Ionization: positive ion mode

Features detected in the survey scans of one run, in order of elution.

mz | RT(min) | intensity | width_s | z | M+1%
158.004 | 0.08 | 1.9e1 | 5 | - | -
130.971 | 0.10 | 4.9e1 | 11 | - | -
186.957 | 0.10 | 2.5e1 | 6 | - | -
118.945 | 0.12 | 1.0e1 | 5 | - | -
258.894 | 0.13 | 1.4e1 | 6 | - | -
142.966 | 0.15 | 1.5e1 | 4 | - | -
113.966 | 0.17 | 5.2e1 | 33 | - | -
128.955 | 0.20 | 4.1e1 | 32 | - | -
135.950 | 0.22 | 1.2e1 | 8 | - | -
143.961 | 0.24 | 2.7e1 | 2 | - | -
117.938 | 0.24 | 2.7e1 | 16 | - | -
258.893 | 0.25 | 1.2e1 | 3 | - | -
135.945 | 0.32 | 1.6e1 | 6 | - | -
130.969 | 0.33 | 4.6e1 | 26 | - | -
102.015 | 0.33 | 1.1e1 | 16 | - | -
135.948 | 0.35 | 1.6e1 | 5 | - | -
241.893 | 0.35 | 1.0e1 | 4 | - | -
145.932 | 0.36 | 3.0e1 | 12 | - | -
139.024 | 0.36 | 9.1e0 | 4 | - | -
262.861 | 0.37 | 1.1e1 | 4 | - | -
281.061 | 0.38 | 9.1e0 | 3 | - | -
107.952 | 0.43 | 1.0e1 | 5 | - | -
135.946 | 0.44 | 1.2e1 | 3 | - | -
158.005 | 0.48 | 1.9e1 | 12 | - | -
135.954 | 0.49 | 1.1e1 | 7 | - | -
112.960 | 0.51 | 1.4e1 | 3 | - | -
142.970 | 0.52 | 9.6e0 | 6 | - | -
145.936 | 0.52 | 3.1e1 | 4 | - | -
142.965 | 0.56 | 1.6e1 | 10 | - | -
118.947 | 0.57 | 1.0e1 | 10 | - | -
135.947 | 0.58 | 1.1e1 | 4 | - | -
145.932 | 0.59 | 2.4e1 | 6 | - | -
258.885 | 0.59 | 9.7e0 | 7 | - | -
130.015 | 0.59 | 9.1e0 | 4 | - | -
182.968 | 0.59 | 9.1e0 | 4 | - | -
118.947 | 0.60 | 1.0e1 | 10 | - | -
186.961 | 0.63 | 2.7e1 | 10 | - | -
117.937 | 0.63 | 2.3e1 | 8 | - | -
143.963 | 0.63 | 2.2e1 | 9 | - | -
107.951 | 0.63 | 1.0e1 | 7 | - | -
135.945 | 0.64 | 1.0e1 | 4 | - | -
146.169 | 0.68 | 3.7e1 | 4 | - | -
100.027 | 0.70 | 4.8e1 | 5 | - | -
610.892 | 0.70 | 3.3e1 | 4 | - | -
105.007 | 0.70 | 3.2e1 | 4 | - | -
115.991 | 0.70 | 2.6e1 | 4 | - | -
130.020 | 0.70 | 2.5e1 | 3 | - | -
152.040 | 0.70 | 2.3e1 | 4 | - | -
109.962 | 0.70 | 2.1e1 | 2 | - | -
263.941 | 0.71 | 4.1e1 | 3 | 1 | 23
673.836 | 0.71 | 3.7e1 | 3 | - | -
386.918 | 0.71 | 3.7e1 | 3 | - | -
452.904 | 0.71 | 2.9e1 | 3 | - | -
556.850 | 0.71 | 2.8e1 | 3 | - | -
123.042 | 0.71 | 2.8e1 | 4 | - | -
368.882 | 0.71 | 2.2e1 | 2 | - | -
110.266 | 0.71 | 1.9e1 | 2 | - | -
151.954 | 0.71 | 1.6e1 | 5 | - | -
116.987 | 0.72 | 2.6e1 | 4 | - | -
868.833 | 0.72 | 2.3e1 | 2 | - | -
446.840 | 0.72 | 2.0e1 | 3 | - | -
308.904 | 0.72 | 1.7e1 | 5 | - | -
153.954 | 0.72 | 1.3e1 | 4 | - | -
418.849 | 0.72 | 1.2e1 | 3 | - | -
222.911 | 0.73 | 3.6e1 | 4 | - | -
149.957 | 0.73 | 2.9e1 | 5 | - | -
257.949 | 0.73 | 1.6e1 | 4 | - | -
153.034 | 0.74 | 1.4e1 | 4 | - | -
1366.370 | 0.77 | 4.7e1 | 3 | - | -
1031.528 | 0.78 | 5.0e1 | 3 | - | -
956.540 | 0.79 | 4.9e1 | 3 | - | -
1133.457 | 0.79 | 4.6e1 | 3 | - | -
1456.324 | 0.79 | 3.8e1 | 3 | - | -
1178.414 | 0.79 | 4.7e1 | 2 | - | -
1299.371 | 0.79 | 3.8e1 | 2 | - | -
298.999 | 0.84 | 4.4e1 | 3 | - | -
120.068 | 0.85 | 5.2e1 | 2 | - | -
570.819 | 0.85 | 3.3e1 | 3 | - | -
131.056 | 0.85 | 4.3e1 | 3 | - | -
247.061 | 0.86 | 3.3e1 | 4 | - | -
482.971 | 0.86 | 1.4e1 | 2 | - | -
176.108 | 0.86 | 1.3e1 | 3 | - | -
118.089 | 0.87 | 5.2e1 | 3 | - | -
161.095 | 0.92 | 5.0e1 | 6 | - | -
139.044 | 0.92 | 4.8e1 | 2 | - | -
547.155 | 0.93 | 2.1e1 | 3 | - | -
1189.433 | 0.94 | 4.2e1 | 3 | - | -
638.222 | 0.94 | 2.8e1 | 3 | - | -
1740.555 | 0.94 | 2.1e1 | 2 | - | -
1372.438 | 0.94 | 2.1e1 | 2 | - | -
101.025 | 0.94 | 1.6e1 | 5 | - | -
1650.513 | 0.94 | 1.6e1 | 3 | - | -
364.073 | 0.95 | 5.1e1 | 2 | - | -
1227.380 | 0.95 | 4.8e1 | 3 | - | -
1749.561 | 0.95 | 4.7e1 | 4 | - | -
1048.311 | 0.95 | 4.2e1 | 2 | - | -
115.039 | 0.95 | 4.1e1 | 5 | - | -
366.118 | 0.95 | 3.5e1 | 7 | - | -
189.043 | 0.95 | 3.3e1 | 5 | - | -
112.053 | 0.95 | 2.6e1 | 3 | - | -
1054.835 | 0.95 | 2.4e1 | 5 | - | -
204.092 | 0.95 | 2.1e1 | 4 | - | -
900.204 | 0.96 | 5.2e1 | 3 | - | -
448.165 | 0.96 | 5.1e1 | 6 | - | -
1750.055 | 0.96 | 4.9e1 | 3 | - | -
1080.265 | 0.96 | 4.3e1 | 3 | - | -
696.226 | 0.96 | 4.3e1 | 3 | - | -
1125.326 | 0.96 | 3.6e1 | 5 | - | -
133.061 | 0.96 | 2.5e1 | 5 | - | -
1396.433 | 0.96 | 2.2e1 | 3 | - | -
106.051 | 0.96 | 1.9e1 | 9 | - | -
414.052 | 0.96 | 4.7e1 | 3 | - | -
514.133 | 0.96 | 3.0e1 | 5 | - | -
381.551 | 0.96 | 2.0e1 | 4 | - | -
265.019 | 0.97 | 4.1e1 | 7 | - | -
1179.272 | 0.97 | 2.6e1 | 3 | - | -
1544.383 | 0.97 | 1.7e1 | 3 | - | -
354.110 | 0.98 | 2.8e1 | 3 | - | -
860.117 | 0.98 | 2.0e1 | 4 | - | -
775.153 | 0.99 | 3.3e1 | 3 | - | -
433.021 | 1.00 | 1.7e1 | 5 | - | -
335.072 | 1.01 | 2.3e1 | 3 | - | -
294.011 | 1.01 | 1.4e1 | 3 | - | -
897.066 | 1.01 | 9.1e0 | 3 | - | -
531.064 | 1.02 | 2.7e1 | 5 | - | -
495.016 | 1.03 | 5.0e1 | 5 | - | -
497.019 | 1.03 | 2.0e1 | 6 | - | -
139.046 | 1.03 | 1.5e1 | 4 | - | -
102.055 | 1.04 | 1.7e1 | 5 | - | -
131.037 | 1.05 | 1.0e1 | 5 | - | -
105.110 | 1.05 | 1.0e1 | 4 | - | -
247.046 | 1.06 | 4.2e1 | 10 | - | -
128.952 | 1.07 | 1.1e1 | 5 | - | -
230.994 | 1.07 | 2.0e1 | 7 | - | -
322.969 | 1.07 | 1.9e1 | 4 | - | -
189.041 | 1.08 | 2.2e1 | 4 | - | -
286.931 | 1.08 | 9.5e0 | 4 | - | -
185.010 | 1.09 | 2.7e1 | 8 | - | -
543.129 | 1.10 | 4.6e1 | 6 | - | -
101.026 | 1.10 | 1.2e1 | 3 | - | -
143.036 | 1.11 | 1.8e1 | 19 | - | -
138.058 | 1.11 | 1.0e1 | 7 | - | -
325.052 | 1.12 | 2.4e1 | 4 | - | -
129.021 | 1.12 | 1.4e1 | 4 | - | -
365.110 | 1.12 | 2.5e1 | 7 | - | -
205.956 | 1.13 | 2.0e1 | 5 | - | -
219.102 | 1.14 | 1.2e1 | 4 | - | -
517.012 | 1.15 | 1.0e1 | 5 | - | -
325.044 | 1.16 | 3.5e1 | 5 | - | -
189.045 | 1.16 | 2.6e1 | 11 | - | -
276.123 | 1.17 | 5.1e1 | 4 | - | -
260.973 | 1.17 | 1.4e1 | 4 | - | -
383.082 | 1.18 | 2.9e1 | 8 | - | -
130.967 | 1.18 | 1.5e1 | 5 | - | -
158.964 | 1.19 | 2.5e1 | 7 | - | -
158.967 | 1.20 | 2.2e1 | 6 | - | -
141.962 | 1.21 | 3.7e1 | 9 | - | -
306.006 | 1.21 | 1.3e1 | 6 | - | -
114.979 | 1.22 | 1.2e1 | 2 | - | -
260.978 | 1.22 | 1.1e1 | 5 | - | -
113.967 | 1.23 | 2.5e1 | 16 | - | -
157.013 | 1.23 | 2.1e1 | 4 | - | -
277.108 | 1.24 | 4.3e1 | 4 | - | -
152.058 | 1.25 | 2.7e1 | 7 | - | -
265.022 | 1.25 | 1.1e1 | 3 | - | -
305.984 | 1.25 | 1.0e1 | 4 | - | -
101.024 | 1.28 | 1.4e1 | 12 | - | -
460.207 | 1.29 | 3.4e1 | 2 | - | -
275.992 | 1.29 | 3.0e1 | 3 | - | -
136.064 | 1.30 | 4.8e1 | 4 | - | -
308.091 | 1.30 | 3.7e1 | 3 | - | -
130.090 | 1.30 | 3.3e1 | 3 | - | -
157.017 | 1.30 | 2.6e1 | 9 | - | -
115.041 | 1.30 | 2.2e1 | 13 | - | -
112.053 | 1.30 | 2.1e1 | 4 | - | -
242.561 | 1.30 | 1.5e1 | 3 | - | -
349.968 | 1.30 | 1.1e1 | 3 | - | -
161.093 | 1.31 | 5.3e1 | 4 | - | -
139.024 | 1.31 | 9.3e0 | 5 | - | -
186.965 | 1.32 | 1.1e1 | 3 | - | -
124.040 | 1.33 | 3.4e1 | 5 | - | -
189.046 | 1.33 | 2.1e1 | 11 | - | -
175.114 | 1.33 | 1.4e1 | 4 | - | -
134.049 | 1.33 | 1.1e1 | 4 | - | -
397.042 | 1.34 | 1.3e1 | 4 | - | -
114.975 | 1.38 | 1.0e1 | 6 | - | -
117.938 | 1.39 | 1.4e1 | 5 | - | -
290.148 | 1.39 | 9.1e0 | 6 | - | -
127.039 | 1.40 | 1.3e1 | 8 | - | -
123.056 | 1.41 | 1.1e1 | 5 | - | -
158.965 | 1.42 | 4.4e1 | 8 | - | -
104.057 | 1.42 | 3.6e1 | 3 | - | -
113.031 | 1.42 | 1.2e1 | 3 | - | -
152.060 | 1.42 | 1.1e1 | 6 | - | -
261.062 | 1.45 | 2.1e1 | 5 | - | -
664.114 | 1.45 | 1.1e1 | 4 | - | -
123.014 | 1.45 | 9.1e0 | 2 | - | -
148.065 | 1.45 | 2.4e1 | 8 | - | -
189.046 | 1.45 | 1.9e1 | 4 | - | -
463.991 | 1.45 | 1.8e1 | 10 | - | -
227.017 | 1.46 | 4.4e1 | 6 | - | -
514.130 | 1.46 | 1.3e1 | 5 | - | -
222.064 | 1.47 | 4.9e1 | 3 | - | -
673.184 | 1.47 | 2.8e1 | 4 | - | -
293.576 | 1.47 | 2.8e1 | 3 | - | -
123.008 | 1.47 | 1.7e1 | 2 | - | -
147.035 | 1.48 | 2.7e1 | 4 | - | -
303.985 | 1.48 | 9.1e0 | 4 | - | -
409.023 | 1.49 | 5.3e1 | 3 | - | -
348.076 | 1.49 | 4.4e1 | 5 | 1 | 23
248.033 | 1.49 | 2.9e1 | 3 | - | -
287.981 | 1.49 | 2.8e1 | 5 | - | -
278.573 | 1.49 | 2.0e1 | 6 | - | -
335.944 | 1.50 | 2.5e1 | 3 | - | -
346.125 | 1.51 | 3.9e1 | 4 | - | -
175.112 | 1.51 | 2.3e1 | 3 | - | -
115.042 | 1.52 | 1.8e1 | 5 | - | -
128.957 | 1.53 | 2.6e1 | 3 | - | -
130.971 | 1.55 | 4.2e1 | 8 | - | -
143.034 | 1.55 | 1.1e1 | 2 | - | -
170.084 | 1.56 | 3.1e1 | 3 | - | -
113.966 | 1.56 | 3.1e1 | 8 | - | -
381.086 | 1.57 | 2.1e1 | 5 | - | -
313.576 | 1.57 | 9.1e0 | 2 | - | -
323.085 | 1.59 | 3.0e1 | 10 | - | -
275.992 | 1.59 | 1.5e1 | 2 | - | -
186.957 | 1.60 | 1.5e1 | 3 | - | -
228.974 | 1.61 | 3.3e1 | 5 | - | -
322.588 | 1.62 | 4.3e1 | 9 | - | -
121.068 | 1.62 | 2.6e1 | 5 | - | -
182.084 | 1.63 | 3.3e1 | 7 | - | -
143.965 | 1.63 | 2.0e1 | 3 | - | -
524.198 | 1.64 | 1.5e1 | 7 | - | -
290.574 | 1.64 | 1.1e1 | 5 | - | -
113.966 | 1.67 | 2.2e1 | 5 | - | -
313.571 | 1.67 | 9.1e0 | 4 | - | -
148.062 | 1.70 | 1.0e1 | 9 | - | -
130.052 | 1.72 | 3.5e1 | 9 | - | -
330.067 | 1.72 | 3.8e1 | 7 | - | -
322.585 | 1.73 | 1.7e1 | 3 | - | -
117.941 | 1.74 | 1.7e1 | 8 | - | -
104.108 | 1.74 | 9.1e0 | 5 | - | -
186.965 | 1.78 | 2.6e1 | 8 | - | -
139.030 | 1.78 | 1.0e1 | 5 | - | -
189.048 | 1.79 | 9.1e0 | 5 | - | -
128.954 | 1.82 | 3.2e1 | 12 | - | -
158.005 | 1.82 | 1.4e1 | 3 | - | -
229.161 | 1.84 | 3.6e1 | 8 | - | -
205.124 | 1.86 | 1.2e1 | 4 | - | -
261.051 | 1.86 | 1.0e1 | 5 | - | -
298.570 | 1.87 | 5.0e1 | 4 | 1 | 32
485.126 | 1.87 | 4.8e1 | 4 | - | -
119.053 | 1.87 | 4.2e1 | 3 | - | -
409.083 | 1.87 | 3.7e1 | 4 | - | -
486.119 | 1.87 | 2.3e1 | 3 | - | -
290.988 | 1.87 | 1.8e1 | 3 | - | -
304.160 | 1.87 | 1.7e1 | 2 | - | -
152.060 | 1.88 | 4.2e1 | 4 | - | -
269.164 | 1.88 | 3.4e1 | 3 | - | -
245.059 | 1.88 | 2.8e1 | 4 | - | -
217.956 | 1.88 | 2.5e1 | 3 | - | -
764.046 | 1.88 | 1.1e1 | 4 | - | -
669.077 | 1.88 | 9.7e0 | 3 | - | -
115.963 | 1.88 | 9.1e0 | 6 | - | -
189.964 | 1.89 | 2.5e1 | 4 | - | -
269.569 | 1.89 | 1.7e1 | 5 | - | -
242.564 | 1.89 | 1.7e1 | 5 | - | -
328.151 | 1.89 | 2.3e1 | 4 | - | -
316.082 | 1.90 | 1.6e1 | 3 | - | -
170.047 | 1.92 | 4.9e1 | 4 | - | -
241.160 | 1.93 | 3.2e1 | 12 | - | -
169.018 | 1.93 | 3.2e1 | 5 | - | -
186.959 | 1.94 | 1.6e1 | 4 | - | -
133.109 | 1.95 | 2.8e1 | 2 | - | -
111.020 | 1.95 | 1.0e1 | 7 | - | -
121.069 | 1.97 | 2.1e1 | 4 | - | -
130.054 | 1.99 | 1.5e1 | 4 | - | -
308.093 | 2.00 | 1.2e1 | 3 | - | -
114.972 | 2.00 | 1.2e1 | 10 | - | -
233.153 | 2.01 | 3.8e1 | 3 | - | -
116.072 | 2.03 | 3.0e1 | 2 | - | -
143.124 | 2.08 | 1.1e1 | 3 | - | -
208.946 | 2.10 | 9.1e0 | 3 | - | -
171.031 | 2.12 | 5.0e1 | 3 | - | -
130.013 | 2.12 | 1.0e1 | 5 | - | -
128.955 | 2.14 | 4.7e1 | 31 | - | -
308.087 | 2.15 | 9.1e0 | 4 | - | -
141.963 | 2.16 | 4.1e1 | 7 | - | -
114.061 | 2.18 | 1.0e1 | 4 | - | -
221.097 | 2.19 | 2.8e1 | 3 | - | -
236.940 | 2.19 | 9.1e0 | 3 | - | -
130.970 | 2.21 | 4.3e1 | 17 | - | -
158.007 | 2.22 | 2.1e1 | 5 | - | -
275.110 | 2.25 | 1.3e1 | 2 | - | -
114.972 | 2.26 | 1.6e1 | 14 | - | -
151.105 | 2.27 | 1.8e1 | 3 | - | -
102.016 | 2.27 | 1.2e1 | 15 | - | -
182.976 | 2.27 | 1.2e1 | 5 | - | -
112.959 | 2.27 | 1.1e1 | 5 | - | -
538.123 | 2.31 | 3.3e1 | 4 | - | -
307.077 | 2.32 | 1.3e1 | 4 | - | -
130.968 | 2.33 | 4.8e1 | 5 | - | -
189.126 | 2.33 | 3.0e1 | 3 | - | -
143.960 | 2.33 | 1.0e1 | 4 | - | -
141.963 | 2.36 | 4.8e1 | 11 | - | -
158.008 | 2.36 | 2.6e1 | 4 | - | -
271.079 | 2.36 | 2.2e1 | 5 | - | -
111.024 | 2.36 | 2.0e1 | 8 | - | -
179.056 | 2.38 | 1.6e1 | 7 | - | -
166.092 | 2.38 | 9.3e0 | 3 | - | -
100.511 | 2.38 | 9.1e0 | 4 | - | -
321.099 | 2.42 | 1.3e1 | 4 | - | -
186.963 | 2.44 | 2.2e1 | 14 | - | -
115.967 | 2.44 | 1.0e1 | 9 | - | -
130.970 | 2.45 | 4.9e1 | 19 | - | -
143.968 | 2.48 | 1.1e1 | 7 | - | -
128.956 | 2.49 | 4.0e1 | 12 | - | -
112.961 | 2.49 | 1.3e1 | 8 | - | -
145.935 | 2.49 | 1.2e1 | 7 | - | -
116.073 | 2.50 | 1.2e1 | 3 | - | -
131.052 | 2.55 | 4.6e1 | 3 | - | -
149.063 | 2.55 | 3.4e1 | 2 | - | -
186.960 | 2.57 | 2.9e1 | 6 | - | -
171.034 | 2.57 | 1.4e1 | 2 | - | -
130.012 | 2.57 | 1.1e1 | 8 | - | -
141.962 | 2.58 | 3.8e1 | 32 | - | -
159.968 | 2.58 | 1.0e1 | 11 | - | -
745.387 | 2.60 | 1.1e1 | 5 | - | -
745.372 | 2.60 | 1.1e1 | 4 | - | -
368.102 | 2.61 | 3.5e1 | 3 | - | -
158.004 | 2.61 | 2.1e1 | 6 | - | -
338.106 | 2.61 | 1.9e1 | 6 | - | -
111.985 | 2.61 | 1.2e1 | 6 | - | -
130.972 | 2.62 | 4.2e1 | 8 | - | -
145.930 | 2.62 | 1.2e1 | 4 | - | -
384.118 | 2.65 | 4.7e1 | 4 | - | -
370.003 | 2.66 | 4.6e1 | 2 | - | -
195.122 | 2.66 | 1.5e1 | 3 | - | -
137.028 | 2.66 | 1.3e1 | 2 | - | -
111.982 | 2.66 | 1.2e1 | 5 | - | -
115.968 | 2.66 | 1.0e1 | 7 | - | -
165.060 | 2.67 | 2.6e1 | 4 | - | -
112.018 | 2.68 | 9.7e0 | 6 | - | -
186.962 | 2.72 | 3.1e1 | 7 | - | -
111.022 | 2.72 | 2.5e1 | 21 | - | -
145.934 | 2.72 | 1.5e1 | 5 | - | -
201.126 | 2.73 | 1.5e1 | 4 | - | -
110.022 | 2.73 | 9.1e0 | 6 | - | -
114.972 | 2.78 | 1.5e1 | 23 | - | -
112.959 | 2.78 | 1.2e1 | 6 | - | -
254.092 | 2.79 | 9.1e0 | 4 | - | -
115.965 | 2.81 | 9.1e0 | 4 | - | -
186.958 | 2.84 | 3.2e1 | 5 | - | -
132.104 | 2.85 | 1.5e1 | 2 | - | -
141.965 | 2.88 | 3.5e1 | 5 | - | -
111.023 | 2.88 | 2.4e1 | 5 | - | -
235.148 | 2.89 | 1.7e1 | 5 | - | -
363.165 | 2.90 | 1.2e1 | 3 | - | -
135.103 | 2.93 | 2.6e1 | 3 | - | -
110.021 | 2.94 | 1.0e1 | 6 | - | -
186.963 | 2.95 | 2.5e1 | 5 | - | -
111.984 | 2.98 | 1.6e1 | 8 | - | -
159.966 | 2.98 | 1.0e1 | 6 | - | -
154.995 | 2.99 | 1.1e1 | 3 | - | -
102.015 | 3.00 | 1.2e1 | 5 | - | -
186.957 | 3.01 | 2.6e1 | 4 | - | -
158.011 | 3.03 | 2.1e1 | 6 | - | -
115.968 | 3.04 | 1.2e1 | 4 | - | -
115.971 | 3.04 | 1.0e1 | 6 | - | -
112.964 | 3.09 | 1.3e1 | 6 | - | -
141.962 | 3.10 | 3.7e1 | 18 | - | -
229.159 | 3.10 | 3.4e1 | 3 | - | -
265.166 | 3.13 | 1.6e1 | 4 | - | -
111.022 | 3.14 | 2.8e1 | 16 | - | -
114.973 | 3.14 | 1.3e1 | 8 | - | -
128.955 | 3.15 | 4.9e1 | 63 | - | -
110.018 | 3.17 | 1.0e1 | 4 | - | -
111.987 | 3.18 | 1.2e1 | 5 | - | -
158.006 | 3.19 | 2.7e1 | 15 | - | -
223.107 | 3.19 | 1.7e1 | 3 | - | -
130.013 | 3.20 | 1.3e1 | 11 | - | -
207.067 | 3.22 | 1.2e1 | 3 | - | -
307.175 | 3.23 | 4.7e1 | 4 | - | -
483.052 | 3.23 | 2.4e1 | 2 | - | -
411.101 | 3.23 | 1.2e1 | 3 | - | -
186.962 | 3.25 | 3.7e1 | 17 | - | -
139.024 | 3.26 | 9.3e0 | 11 | - | -
130.014 | 3.27 | 9.1e0 | 7 | - | -
494.170 | 3.30 | 1.5e1 | 3 | - | -
145.933 | 3.30 | 1.2e1 | 4 | - | -
727.222 | 3.30 | 9.1e0 | 5 | - | -
338.090 | 3.31 | 5.0e1 | 4 | - | -
186.960 | 3.31 | 3.4e1 | 15 | - | -
102.014 | 3.31 | 1.1e1 | 6 | - | -
111.020 | 3.32 | 3.3e1 | 7 | - | -
112.961 | 3.33 | 1.1e1 | 10 | - | -
757.226 | 3.34 | 2.1e1 | 4 | - | -
141.962 | 3.35 | 3.1e1 | 5 | - | -
209.156 | 3.35 | 1.8e1 | 2 | - | -
581.150 | 3.37 | 2.5e1 | 5 | 1 | 32
